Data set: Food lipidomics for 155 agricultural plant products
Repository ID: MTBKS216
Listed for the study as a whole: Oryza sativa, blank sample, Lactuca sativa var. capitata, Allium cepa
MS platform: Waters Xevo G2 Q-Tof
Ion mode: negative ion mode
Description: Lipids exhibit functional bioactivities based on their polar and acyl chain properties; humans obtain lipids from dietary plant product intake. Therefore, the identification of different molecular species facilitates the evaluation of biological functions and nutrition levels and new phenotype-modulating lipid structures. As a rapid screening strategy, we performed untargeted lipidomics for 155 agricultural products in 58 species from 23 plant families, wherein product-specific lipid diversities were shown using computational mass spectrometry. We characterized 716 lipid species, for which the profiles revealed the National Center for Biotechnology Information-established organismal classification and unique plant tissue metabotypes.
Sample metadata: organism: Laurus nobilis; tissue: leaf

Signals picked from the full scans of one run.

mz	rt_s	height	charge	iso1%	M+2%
549.284	91	7.7e2	-	-	-
133.013	91	3.0e2	-	-	-
178.978	91	2.7e2	-	-	-
134.039	91	2.2e2	-	-	-
144.880	91	3.8e2	-	-	-
136.051	92	5.4e2	-	-	-
297.872	92	2.6e2	-	-	-
182.839	92	2.3e2	-	-	-
158.976	92	6.9e2	-	-	-
201.798	92	2.6e2	-	-	-
101.933	92	2.1e2	-	-	-
191.024	93	5.1e2	-	-	-
144.926	93	2.2e2	-	-	-
191.019	93	8.1e2	-	-	-
180.838	93	8.0e2	-	-	-
723.388	93	3.3e2	-	-	-
144.019	93	2.9e2	-	-	-
148.053	93	2.3e2	-	-	-
136.056	93	2.2e2	-	-	-
576.302	94	6.4e2	-	-	-
210.951	94	2.8e2	-	-	-
160.843	94	5.8e2	-	-	-
551.278	94	4.4e2	-	-	-
261.892	94	3.8e2	-	-	-
121.040	94	3.4e2	-	-	-
134.034	95	3.1e2	-	-	-
513.307	95	8.3e2	-	-	-
320.717	95	4.2e2	-	-	-
191.023	96	7.3e2	-	-	-
549.291	96	5.7e2	-	-	-
322.713	96	5.2e2	-	-	-
160.848	96	2.8e2	-	-	-
279.908	96	2.8e2	-	-	-
158.975	96	4.6e2	-	-	-
123.051	96	4.1e2	-	-	-
160.054	96	1.9e2	-	-	-
305.939	97	2.3e2	-	-	-
142.882	97	3.2e2	-	-	-
223.840	97	3.1e2	-	-	-
263.891	97	2.9e2	-	-	-
299.865	98	3.3e2	-	-	-
148.051	98	2.5e2	-	-	-
162.839	98	4.4e2	-	-	-
233.158	98	3.0e2	-	-	-
299.200	98	3.7e2	-	-	-
191.020	98	6.9e2	-	-	-
297.867	98	4.2e2	-	-	-
144.882	98	3.7e2	-	-	-
134.034	99	3.8e2	-	-	-
160.844	99	2.9e2	-	-	-
261.889	99	6.0e2	-	-	-
178.981	99	3.7e2	-	-	-
318.718	99	2.6e2	-	-	-
322.719	99	6.1e2	-	-	-
137.009	99	2.4e2	-	-	-
121.039	99	2.4e2	-	-	-
107.028	99	3.7e2	-	-	-
162.834	99	2.3e2	-	-	-
160.841	100	5.1e2	-	-	-
206.971	100	2.9e2	-	-	-
320.721	101	3.8e2	-	-	-
142.883	101	2.3e2	-	-	-
263.885	101	3.0e2	-	-	-
101.933	101	4.4e2	-	-	-
210.952	101	2.0e2	-	-	-
225.797	102	2.7e2	-	-	-
116.929	102	2.2e2	-	-	-
109.040	102	8.0e2	-	-	-
159.980	102	4.6e2	-	-	-
485.272	102	2.2e2	-	-	-
320.716	102	5.4e2	-	-	-
222.831	103	6.0e2	-	-	-
144.882	103	4.1e2	-	-	-
223.174	103	3.4e2	-	-	-
127.871	103	1.9e2	-	-	-
322.709	103	7.4e2	-	-	-
107.024	103	2.2e2	-	-	-
223.839	103	4.2e2	-	-	-
297.867	104	3.5e2	-	-	-
476.272	104	2.7e2	-	-	-
111.010	104	2.6e2	-	-	-
162.842	104	4.6e2	-	-	-
263.891	104	3.0e2	-	-	-
133.013	105	3.3e2	-	-	-
148.056	105	2.3e2	-	-	-
160.842	105	6.3e2	-	-	-
141.867	105	3.8e2	-	-	-
303.939	105	2.2e2	-	-	-
324.710	106	2.3e2	-	-	-
119.026	106	2.1e2	-	-	-
504.342	106	5.5e2	-	-	-
191.017	106	8.4e2	-	-	-
255.821	107	6.2e2	-	-	-
162.837	107	4.0e2	-	-	-
122.035	107	2.2e2	-	-	-
597.314	108	4.4e2	-	-	-
646.125	108	2.7e2	-	-	-
609.339	108	2.4e2	-	-	-
339.204	109	4.4e2	-	-	-
121.043	110	1.9e2	-	-	-
